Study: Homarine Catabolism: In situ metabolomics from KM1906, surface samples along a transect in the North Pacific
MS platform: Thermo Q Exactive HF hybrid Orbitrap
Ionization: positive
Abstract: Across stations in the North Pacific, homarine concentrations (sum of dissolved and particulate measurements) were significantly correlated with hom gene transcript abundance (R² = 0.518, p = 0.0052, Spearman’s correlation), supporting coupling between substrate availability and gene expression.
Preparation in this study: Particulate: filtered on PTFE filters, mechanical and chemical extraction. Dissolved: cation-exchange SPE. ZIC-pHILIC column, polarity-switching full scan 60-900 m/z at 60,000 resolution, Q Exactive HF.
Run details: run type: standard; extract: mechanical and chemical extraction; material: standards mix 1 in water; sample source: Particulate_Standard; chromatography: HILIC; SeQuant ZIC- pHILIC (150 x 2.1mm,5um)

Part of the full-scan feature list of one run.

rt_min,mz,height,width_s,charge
0.08,98.061,9.4e4,4,-
0.13,288.113,8.1e4,20,-
0.13,199.181,4.5e4,71,-
0.13,128.107,3.3e4,90,-
0.13,81.070,3.3e4,5,-
0.13,144.102,1.9e4,6,-
0.15,369.135,8.9e4,6,-
0.15,365.104,7.5e4,5,-
0.15,151.012,6.9e4,10,-
0.15,397.166,6.3e4,6,-
0.15,423.157,5.0e4,6,-
0.15,117.114,4.7e4,6,-
0.15,324.217,4.6e4,87,-
0.15,408.146,4.4e4,8,-
0.15,157.170,4.3e4,25,-
0.15,127.112,3.5e4,17,-
0.15,112.089,3.5e4,8,-
0.15,181.122,3.2e4,33,-
0.15,103.132,2.8e4,6,-
0.15,304.248,2.6e4,11,-
0.15,172.153,2.4e4,8,-
0.15,255.086,2.3e4,11,-
0.15,75.103,2.3e4,7,-
0.15,332.280,2.1e4,79,-
0.16,388.212,8.5e4,37,-
0.16,270.148,6.6e4,5,-
0.16,210.029,4.9e4,19,-
0.16,286.213,4.7e4,33,-
0.16,208.191,3.2e4,13,-
0.16,437.346,3.0e4,54,-
0.16,136.112,3.0e4,6,-
0.16,492.405,2.1e4,13,-
0.18,257.153,8.9e4,14,-
0.18,149.014,8.6e4,29,-
0.18,354.099,5.2e4,25,-
0.18,196.080,2.9e4,13,-
0.18,592.460,2.4e4,72,-
0.18,338.056,2.4e4,130,-
0.18,212.024,2.3e4,15,-
0.19,138.969,3.1e4,6,-
0.21,306.181,2.3e4,22,-
0.22,108.081,8.3e4,34,-
0.22,389.215,2.4e4,12,-
0.22,156.102,2.0e4,16,-
0.24,344.299,3.0e4,11,-
0.24,183.030,2.0e4,17,-
0.26,358.234,3.7e4,39,-
0.26,149.117,3.4e4,27,-
0.26,144.077,3.3e4,218,-
0.26,399.395,2.9e4,47,-
0.26,104.107,2.0e4,7,-
0.26,462.147,1.9e4,7,-
0.27,245.194,2.6e4,11,-
0.27,109.065,1.9e4,18,-
0.29,312.229,6.0e4,53,-
0.29,214.180,2.0e4,7,-
0.29,180.102,1.9e4,12,-
0.29,290.252,1.9e4,12,-
0.30,130.065,4.2e4,32,-
0.30,240.171,2.0e4,32,-
0.30,139.075,1.9e4,20,-
0.32,141.113,8.3e4,17,-
0.32,195.088,5.3e4,88,-
0.32,359.205,3.7e4,62,-
0.32,364.342,2.0e4,21,-
0.33,246.243,2.4e4,83,-
0.33,213.160,2.1e4,33,-
0.33,150.092,1.9e4,22,-
0.35,262.238,2.2e4,11,-
0.35,213.065,2.0e4,22,-
0.37,428.276,2.9e4,53,-
0.37,166.966,2.2e4,22,-
0.37,228.123,1.9e4,20,-
0.38,60.082,3.2e4,42,-
0.40,231.159,2.0e4,12,-
0.40,182.022,1.9e4,16,-
0.41,255.075,4.0e4,69,-
0.41,150.128,2.0e4,30,-
0.43,171.102,2.1e4,44,-
0.44,138.066,2.3e4,35,-
0.46,200.237,2.0e4,16,-
0.51,60.058,2.6e4,20,-
0.51,126.066,2.1e4,47,-
0.51,297.041,1.9e4,34,-
0.55,141.983,6.6e4,45,-
0.55,188.948,3.1e4,93,-
0.55,98.061,2.0e4,19,-
0.57,141.114,9.2e4,22,-
0.57,60.058,2.5e4,4,-
0.57,262.238,2.0e4,16,-
0.58,96.056,4.7e4,15,-
0.58,216.095,4.5e4,34,-
0.58,107.061,3.2e4,14,-
0.58,199.054,2.5e4,38,-
0.58,134.097,2.0e4,18,-
0.60,241.059,7.3e4,169,-
0.60,144.081,3.0e4,16,-
0.60,117.103,2.9e4,68,-
0.60,120.056,2.5e4,20,-
0.60,139.112,2.5e4,58,-
